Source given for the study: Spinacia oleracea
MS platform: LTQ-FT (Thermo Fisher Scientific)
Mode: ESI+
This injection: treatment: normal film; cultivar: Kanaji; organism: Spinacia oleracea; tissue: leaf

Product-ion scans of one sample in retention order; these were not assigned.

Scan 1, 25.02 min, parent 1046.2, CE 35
Tall (25-100%):
300.0, 564.2, 609.2, 691.0, 760.1, 1009.3
Medium (5-25%):
711.3

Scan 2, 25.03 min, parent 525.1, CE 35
Tall (25-100%):
347.1, 348.1, 349.1

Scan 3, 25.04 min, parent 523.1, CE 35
Tall (25-100%):
347.1

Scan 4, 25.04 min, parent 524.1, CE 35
Tall (25-100%):
347.1, 348.1

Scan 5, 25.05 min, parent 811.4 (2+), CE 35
Tall (25-100%):
680.0, 736.5
Medium (5-25%):
666.1, 681.0, 722.7, 727.7, 737.3, 787.8, 788.7, 793.1, 994.4, 1065.4, 1066.5, 1164.4, 1165.5, 1221.5, 1222.5
Short (0-5%):
1166.5

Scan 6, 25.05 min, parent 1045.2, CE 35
Tall (25-100%):
332.1, 485.3, 617.3, 620.0, 665.7, 834.4, 882.2, 963.1
Medium (5-25%):
622.3, 808.3

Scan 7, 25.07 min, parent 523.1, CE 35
Tall (25-100%):
347.1

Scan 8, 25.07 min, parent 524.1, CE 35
Tall (25-100%):
347.1, 348.1

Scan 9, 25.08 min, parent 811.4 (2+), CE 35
Tall (25-100%):
680.1, 736.6
Medium (5-25%):
666.1, 681.0, 722.6, 727.6, 728.5, 737.4, 787.8, 788.5, 793.2, 1065.3, 1066.5, 1164.5, 1165.4, 1221.5, 1222.5
Short (0-5%):
1166.5

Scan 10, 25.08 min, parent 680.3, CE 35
Tall (25-100%):
522.2, 523.1, 644.2, 647.1, 648.1
Medium (5-25%):
401.1, 464.1, 465.2, 490.2, 491.1, 508.1, 509.2, 611.1, 612.2, 629.3, 630.2, 643.1, 662.1

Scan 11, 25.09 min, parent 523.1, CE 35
Tall (25-100%):
347.0

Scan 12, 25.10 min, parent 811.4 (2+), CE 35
Tall (25-100%):
666.0, 680.1, 736.6, 737.4
Medium (5-25%):
680.9, 722.3, 723.0, 727.7, 787.7, 788.5, 793.2, 1065.3, 1066.4, 1164.5, 1165.5, 1166.5, 1221.5, 1222.5

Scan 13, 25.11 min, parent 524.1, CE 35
Tall (25-100%):
347.1, 348.1

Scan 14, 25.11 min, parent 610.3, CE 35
Tall (25-100%):
397.2, 398.2, 448.2, 577.3
Medium (5-25%):
195.1, 236.2, 365.3, 366.3, 368.2, 436.1, 449.2, 578.3
Short (0-5%):
174.1, 224.1, 348.2, 369.3, 437.2, 592.3

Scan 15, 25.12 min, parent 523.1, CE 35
Tall (25-100%):
347.1

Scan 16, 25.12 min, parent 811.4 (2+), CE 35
Tall (25-100%):
680.0, 736.6
Medium (5-25%):
666.0, 667.0, 680.9, 722.7, 727.7, 737.4, 788.1, 793.1, 793.9, 1065.4, 1066.4, 1164.5, 1165.5, 1221.5, 1222.5
Short (0-5%):
1166.5

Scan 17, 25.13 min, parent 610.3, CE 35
Tall (25-100%):
397.2, 398.2, 448.2, 449.2
Medium (5-25%):
195.1, 236.1, 365.2, 366.3, 368.2, 436.1, 577.2, 578.3
Short (0-5%):
174.1, 192.3, 336.2, 369.3, 434.2, 437.1

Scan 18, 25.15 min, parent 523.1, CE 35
Tall (25-100%):
347.1

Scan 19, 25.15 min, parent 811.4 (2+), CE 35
Tall (25-100%):
666.1, 679.8, 680.5, 722.5, 736.3, 737.0, 788.0, 1164.5
Medium (5-25%):
723.5, 727.7, 793.7, 994.4, 1065.4, 1066.4, 1165.5, 1166.4, 1221.4, 1222.5

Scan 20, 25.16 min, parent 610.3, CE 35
Tall (25-100%):
397.2, 448.2
Medium (5-25%):
195.1, 236.2, 365.2, 366.2, 368.2, 398.2, 436.1, 449.2, 577.2, 578.3
Short (0-5%):
174.1, 192.2, 224.1, 434.2, 437.1, 592.2

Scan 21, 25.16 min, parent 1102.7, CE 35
Tall (25-100%):
485.3, 648.3, 665.3, 666.4, 1084.5
Medium (5-25%):
486.3, 607.2, 608.3, 647.2, 835.2, 891.7, 892.6, 893.5, 971.6, 989.4, 1043.7, 1044.3, 1083.7

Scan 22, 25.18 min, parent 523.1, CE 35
Tall (25-100%):
347.1

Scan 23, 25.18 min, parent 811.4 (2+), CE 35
Tall (25-100%):
680.1, 736.6
Medium (5-25%):
666.0, 681.0, 722.3, 723.0, 727.6, 737.4, 787.8, 788.5, 793.0, 793.9, 1065.4, 1066.4, 1164.5, 1165.5, 1221.5, 1222.5

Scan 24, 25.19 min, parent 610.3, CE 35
Tall (25-100%):
397.3, 448.2
Medium (5-25%):
195.2, 236.1, 365.2, 366.4, 368.2, 398.3, 436.1, 449.2, 577.2, 578.2
Short (0-5%):
174.2, 196.2, 224.3, 336.3, 434.1, 437.3

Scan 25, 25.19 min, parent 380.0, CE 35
Tall (25-100%):
311.0, 311.9
Medium (5-25%):
310.1

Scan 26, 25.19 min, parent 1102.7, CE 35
Tall (25-100%):
648.3, 665.1, 666.2, 1044.4, 1084.4
Medium (5-25%):
339.1, 357.2, 391.4, 485.2, 486.1, 487.0, 514.2, 607.3, 608.2, 647.3, 892.4, 893.4, 1083.6

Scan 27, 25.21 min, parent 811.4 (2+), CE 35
Tall (25-100%):
680.1, 736.7
Medium (5-25%):
666.0, 666.7, 680.8, 722.8, 728.0, 737.6, 788.2, 793.2, 794.0, 1065.4, 1066.4, 1164.5, 1165.5, 1166.5, 1221.5, 1222.5

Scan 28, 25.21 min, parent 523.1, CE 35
Tall (25-100%):
347.1

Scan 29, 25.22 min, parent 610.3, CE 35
Tall (25-100%):
397.2, 448.1
Medium (5-25%):
195.1, 236.2, 365.2, 368.2, 398.2, 436.1, 449.1, 577.2, 578.3
Short (0-5%):
192.2, 224.2, 348.2, 366.3, 434.4, 437.2, 592.2

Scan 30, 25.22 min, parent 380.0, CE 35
Tall (25-100%):
311.2, 312.0
Medium (5-25%):
310.0

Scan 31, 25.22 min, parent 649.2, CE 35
Tall (25-100%):
249.2, 261.1, 291.2, 315.3, 407.2, 437.0, 455.2, 616.9, 631.2
Medium (5-25%):
191.2, 209.4, 235.2, 267.3, 442.9, 473.2, 561.5, 587.4, 605.3

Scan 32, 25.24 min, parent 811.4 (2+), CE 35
Tall (25-100%):
666.0, 680.1, 722.6, 736.3, 737.0, 1164.4, 1165.5
Medium (5-25%):
308.3, 681.0, 727.7, 787.8, 788.5, 793.1, 1065.4, 1066.5, 1166.6, 1221.5, 1222.5

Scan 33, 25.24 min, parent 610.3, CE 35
Tall (25-100%):
397.2, 448.1
Medium (5-25%):
195.1, 236.1, 365.2, 368.2, 398.2, 436.1, 449.2, 577.2, 578.3
Short (0-5%):
174.1, 224.1, 336.2, 348.2, 366.2, 434.2, 592.3

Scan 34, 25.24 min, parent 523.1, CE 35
Tall (25-100%):
347.1

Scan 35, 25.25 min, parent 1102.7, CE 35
Tall (25-100%):
665.2, 666.3, 1084.5
Medium (5-25%):
339.2, 485.3, 486.2, 487.3, 504.3, 514.5, 607.4, 608.4, 647.5, 648.4, 892.5, 893.5, 971.4, 1043.8, 1044.4

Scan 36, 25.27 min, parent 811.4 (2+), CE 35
Tall (25-100%):
679.7, 680.5, 736.6
Medium (5-25%):
666.0, 666.9, 722.6, 727.7, 737.5, 787.8, 788.6, 793.2, 793.9, 994.4, 1065.4, 1164.6, 1165.5, 1221.5, 1222.5

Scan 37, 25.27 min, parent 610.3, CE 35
Tall (25-100%):
397.2, 448.2
Medium (5-25%):
195.1, 236.2, 365.2, 366.2, 368.1, 398.2, 436.2, 449.2, 577.2, 578.2
Short (0-5%):
174.3, 224.1, 369.2, 434.2, 591.2, 592.2

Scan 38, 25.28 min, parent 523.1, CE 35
Tall (25-100%):
347.1

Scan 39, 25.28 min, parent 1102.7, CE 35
Tall (25-100%):
486.2, 647.2, 648.1, 665.2, 666.3, 1084.4
Medium (5-25%):
339.1, 485.3, 487.2, 504.3, 514.3, 536.3, 607.2, 608.3, 971.4, 1044.2
Short (0-5%):
860.4, 892.6

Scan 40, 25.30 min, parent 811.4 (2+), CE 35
Tall (25-100%):
680.1, 736.6
Medium (5-25%):
666.1, 680.9, 722.6, 727.7, 737.5, 787.8, 788.5, 793.1, 794.1, 1065.4, 1066.5, 1164.5, 1165.5, 1166.5, 1221.5, 1222.5

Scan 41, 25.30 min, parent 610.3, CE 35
Tall (25-100%):
397.2, 448.2, 577.2
Medium (5-25%):
195.1, 236.2, 365.2, 366.2, 368.2, 398.2, 436.3, 449.2, 578.2
Short (0-5%):
174.2, 192.1, 224.3, 348.1, 369.2, 592.3

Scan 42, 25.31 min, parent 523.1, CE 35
Tall (25-100%):
347.0

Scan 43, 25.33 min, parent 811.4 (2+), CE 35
Tall (25-100%):
680.0, 736.6
Medium (5-25%):
665.8, 666.5, 680.9, 722.6, 728.0, 737.5, 787.7, 788.5, 793.5, 1065.4, 1066.4, 1164.5, 1165.4, 1221.5, 1222.6
Short (0-5%):
994.3

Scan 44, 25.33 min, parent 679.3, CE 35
Tall (25-100%):
522.1, 647.2
Medium (5-25%):
401.2, 464.2, 490.1, 508.0, 611.2, 629.2, 643.1
Short (0-5%):
299.2, 315.2, 337.2, 357.1, 514.2, 587.2, 603.1, 619.2, 661.3

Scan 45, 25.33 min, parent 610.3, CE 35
Tall (25-100%):
397.2, 448.2
Medium (5-25%):
195.2, 236.1, 365.2, 368.1, 398.2, 436.1, 449.2, 577.2, 578.3
Short (0-5%):
224.2, 337.3, 366.2, 413.2, 434.2, 591.2, 592.2

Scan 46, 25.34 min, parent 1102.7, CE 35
Tall (25-100%):
486.2, 648.3, 665.2, 666.2, 1044.3, 1084.4
Medium (5-25%):
339.1, 485.2, 487.1, 504.2, 608.3, 647.2, 892.3, 893.4, 971.4, 989.4, 1074.6
Short (0-5%):
875.7

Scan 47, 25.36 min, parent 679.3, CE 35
Tall (25-100%):
522.1, 647.2
Medium (5-25%):
315.2, 401.2, 464.2, 490.2, 508.0, 611.2, 629.1, 643.2
Short (0-5%):
299.2, 337.2, 482.2, 583.3, 587.3, 603.2, 619.1, 661.2

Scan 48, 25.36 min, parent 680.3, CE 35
Tall (25-100%):
464.2, 522.1, 647.2, 648.2
Medium (5-25%):
315.1, 401.2, 465.3, 490.1, 491.2, 508.1, 509.0, 523.1, 611.2, 612.2, 629.1, 630.3, 643.2, 644.2

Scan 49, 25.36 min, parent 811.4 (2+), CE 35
Tall (25-100%):
680.0, 736.6
Medium (5-25%):
666.1, 681.0, 722.4, 723.0, 727.7, 737.5, 788.1, 1065.4, 1066.4, 1164.5, 1165.6, 1221.4, 1222.4
Short (0-5%):
793.3, 994.3, 1166.5

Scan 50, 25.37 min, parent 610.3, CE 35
Tall (25-100%):
397.2, 398.2, 448.2, 449.3
Medium (5-25%):
195.1, 236.1, 365.3, 368.1, 436.1, 577.2, 578.3
Short (0-5%):
174.1, 224.2, 366.2, 434.2, 437.2, 591.3, 592.2

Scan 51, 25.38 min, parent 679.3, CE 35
Tall (25-100%):
522.1, 647.1
Medium (5-25%):
315.3, 401.2, 464.2, 490.1, 508.2, 603.1, 611.3, 629.2, 643.2
Short (0-5%):
299.1, 337.3, 357.1, 482.2, 587.2, 619.2, 661.1

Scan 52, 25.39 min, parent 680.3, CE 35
Tall (25-100%):
522.1, 523.2, 647.2, 648.2
Medium (5-25%):
315.2, 401.2, 464.1, 465.1, 490.2, 491.2, 508.0, 509.0, 612.3, 629.2, 630.1, 643.1, 644.1
Short (0-5%):
611.3

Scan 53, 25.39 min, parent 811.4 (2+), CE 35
Tall (25-100%):
680.0, 736.6
Medium (5-25%):
665.8, 666.5, 681.0, 722.3, 723.0, 737.4, 788.1, 793.1, 994.4, 1065.4, 1066.4, 1164.4, 1165.5, 1221.4, 1222.4
Short (0-5%):
727.5

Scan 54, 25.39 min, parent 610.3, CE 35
Tall (25-100%):
397.2, 448.2
Medium (5-25%):
195.1, 236.2, 365.1, 366.3, 368.3, 398.3, 436.1, 449.2, 577.2, 578.3
Short (0-5%):
174.1, 224.2, 369.2, 380.3, 434.3, 437.1

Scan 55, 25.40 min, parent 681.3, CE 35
Tall (25-100%):
524.2, 648.3, 649.2
Medium (5-25%):
464.2, 465.2, 466.2, 491.2, 492.2, 522.3, 523.3, 605.2, 612.4, 613.2, 630.2, 631.2, 645.2, 647.4
Short (0-5%):
510.0

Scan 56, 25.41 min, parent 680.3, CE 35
Tall (25-100%):
464.1, 522.1, 647.2, 648.2
Medium (5-25%):
315.2, 401.1, 465.2, 490.2, 491.2, 508.0, 523.2, 611.2, 612.2, 629.1, 630.2, 643.2, 644.3
Short (0-5%):
337.2

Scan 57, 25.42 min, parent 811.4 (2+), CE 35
Tall (25-100%):
679.7, 680.5, 736.3, 736.9, 1164.4
Medium (5-25%):
665.8, 666.5, 722.3, 723.0, 727.7, 787.8, 788.5, 793.1, 1065.4, 1066.4, 1165.5, 1221.5, 1222.5

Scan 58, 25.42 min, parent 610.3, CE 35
Tall (25-100%):
397.2, 398.2, 448.1, 449.2
Medium (5-25%):
195.2, 236.3, 365.1, 368.2, 436.2, 577.3, 578.3
Short (0-5%):
174.1, 192.2, 224.1, 366.2, 369.2, 434.2, 592.3

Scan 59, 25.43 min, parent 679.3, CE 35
Tall (25-100%):
522.1, 647.1
Medium (5-25%):
337.2, 401.2, 464.2, 490.2, 508.0, 603.3, 611.2, 629.2, 643.2
Short (0-5%):
299.2, 315.1, 357.1, 482.2, 587.2, 619.2, 661.1

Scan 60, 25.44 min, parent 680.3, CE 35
Tall (25-100%):
464.2, 522.1, 647.1, 648.2
Medium (5-25%):
315.2, 401.1, 465.3, 490.2, 491.2, 508.1, 509.1, 523.1, 611.2, 612.2, 629.1, 630.2, 643.2, 644.3

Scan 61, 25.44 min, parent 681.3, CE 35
Tall (25-100%):
524.1, 648.3, 649.3
Medium (5-25%):
464.2, 465.2, 466.3, 491.1, 492.1, 509.1, 522.1, 523.1, 613.2, 630.0, 631.2, 645.2, 647.5
Short (0-5%):
510.1, 605.3

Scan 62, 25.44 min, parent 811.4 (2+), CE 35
Tall (25-100%):
680.0, 736.6
Medium (5-25%):
665.7, 666.3, 681.0, 722.6, 728.0, 737.5, 788.1, 793.6, 994.5, 1065.3, 1066.5, 1164.5, 1165.4, 1221.5, 1222.5
Short (0-5%):
667.0

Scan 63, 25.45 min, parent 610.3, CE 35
Tall (25-100%):
397.2, 398.3, 448.2
Medium (5-25%):
195.1, 236.2, 365.2, 368.1, 436.1, 449.2, 577.3, 578.3
Short (0-5%):
174.1, 224.2, 366.2, 369.3, 434.2, 437.2, 592.2

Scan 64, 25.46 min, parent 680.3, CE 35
Tall (25-100%):
464.1, 522.1, 523.2, 647.2, 648.2
Medium (5-25%):
315.2, 401.2, 465.2, 490.1, 491.2, 508.0, 509.1, 611.1, 612.2, 629.1, 630.2, 643.1, 644.2

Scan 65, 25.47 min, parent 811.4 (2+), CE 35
Tall (25-100%):
679.7, 680.5, 736.5
Medium (5-25%):
666.1, 722.6, 727.9, 737.4, 788.0, 793.6, 1065.4, 1066.4, 1164.4, 1165.5, 1221.5, 1222.5
Short (0-5%):
667.1, 994.4, 1166.5

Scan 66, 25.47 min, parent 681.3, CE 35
Tall (25-100%):
524.2, 648.3, 649.3
Medium (5-25%):
402.1, 464.2, 465.3, 466.3, 490.1, 491.2, 492.2, 509.1, 522.2, 523.2, 613.1, 630.3, 631.2, 645.1, 647.4

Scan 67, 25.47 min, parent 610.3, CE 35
Tall (25-100%):
397.2, 398.2, 448.2
Medium (5-25%):
195.1, 236.1, 365.3, 366.2, 368.2, 436.1, 449.3, 577.2, 578.3
Short (0-5%):
196.1, 224.2, 348.2, 369.2, 434.2, 592.2

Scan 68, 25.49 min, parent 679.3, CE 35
Tall (25-100%):
522.1, 647.2
Medium (5-25%):
401.1, 464.1, 490.2, 508.0, 611.1, 629.1, 643.3
Short (0-5%):
299.2, 315.2, 337.1, 357.2, 482.2, 587.2, 603.2, 619.2, 661.1

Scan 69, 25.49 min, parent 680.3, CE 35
Tall (25-100%):
522.1, 523.1, 647.2, 648.2
Medium (5-25%):
401.2, 464.2, 465.2, 490.2, 491.1, 508.0, 509.0, 612.3, 629.1, 630.1, 644.2
Short (0-5%):
315.2, 337.2, 611.3

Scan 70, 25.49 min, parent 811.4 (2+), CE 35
Tall (25-100%):
666.1, 679.8, 680.5, 736.2, 737.0, 1164.5
Medium (5-25%):
722.6, 727.7, 728.4, 787.9, 788.5, 793.6, 994.3, 1065.4, 1066.4, 1165.5, 1221.5, 1222.5

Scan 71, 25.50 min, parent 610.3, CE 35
Tall (25-100%):
397.3, 448.2
Medium (5-25%):
195.1, 236.2, 365.2, 366.2, 368.1, 398.2, 436.2, 449.2, 577.2, 578.2
Short (0-5%):
174.2, 224.1, 336.3, 369.2, 434.2, 592.2

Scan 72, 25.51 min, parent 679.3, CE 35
Tall (25-100%):
522.1, 647.2
Medium (5-25%):
337.2, 401.1, 464.2, 490.1, 508.2, 611.2, 629.1, 643.1
Short (0-5%):
299.2, 315.2, 357.1, 371.2, 587.1, 603.2, 619.1, 661.1

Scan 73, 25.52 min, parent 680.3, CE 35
Tall (25-100%):
464.2, 522.1, 647.2, 648.2
Medium (5-25%):
315.2, 401.1, 465.2, 490.1, 491.1, 508.0, 523.2, 603.1, 611.1, 612.2, 629.2, 630.2, 643.1
Short (0-5%):
337.2

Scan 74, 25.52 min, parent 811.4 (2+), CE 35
Tall (25-100%):
679.8, 680.5, 736.5
Medium (5-25%):
666.0, 722.6, 727.7, 737.4, 788.1, 793.2, 793.9, 1065.4, 1066.4, 1164.5, 1165.5, 1221.5, 1222.5
Short (0-5%):
994.3, 1166.5
